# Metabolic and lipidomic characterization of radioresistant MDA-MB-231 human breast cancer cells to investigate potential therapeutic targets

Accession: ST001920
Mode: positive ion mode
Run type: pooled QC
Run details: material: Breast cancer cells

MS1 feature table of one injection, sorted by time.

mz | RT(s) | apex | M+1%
1035.1 | 32 | 2.0e4 | -
686.0 | 32 | 1.9e4 | -
670.9 | 32 | 1.7e4 | -
762.7 | 32 | 2.7e4 | -
814.5 | 32 | 2.3e4 | -
627.0 | 32 | 2.2e4 | -
822.7 | 32 | 2.2e4 | -
706.5 | 32 | 1.9e4 | -
614.3 | 32 | 1.7e4 | -
812.4 | 32 | 1.7e4 | -
578.6 | 32 | 3.4e4 | -
744.4 | 32 | 2.2e4 | -
640.8 | 33 | 2.3e4 | -
613.4 | 33 | 1.8e4 | -
627.4 | 33 | 1.7e4 | -
586.2 | 33 | 1.7e4 | 59
608.1 | 33 | 2.2e4 | -
704.7 | 33 | 1.8e4 | -
626.0 | 33 | 1.7e4 | -
985.4 | 33 | 2.5e4 | -
796.7 | 33 | 2.5e4 | -
894.8 | 33 | 1.9e4 | -
600.9 | 33 | 1.7e4 | -
576.2 | 33 | 2.9e4 | -
815.1 | 33 | 2.6e4 | -
824.4 | 33 | 2.2e4 | -
806.6 | 33 | 2.0e4 | -
684.1 | 33 | 2.0e4 | -
772.8 | 33 | 1.9e4 | -
614.6 | 33 | 1.9e4 | 59
537.2 | 33 | 1.8e4 | -
719.2 | 33 | 1.8e4 | -
809.6 | 33 | 1.7e4 | -
792.3 | 33 | 1.7e4 | -
1026.5 | 33 | 1.6e4 | 103
563.4 | 33 | 3.2e4 | -
804.8 | 33 | 3.2e4 | -
622.9 | 33 | 1.9e4 | -
794.5 | 33 | 1.8e4 | -
769.4 | 33 | 1.7e4 | 69
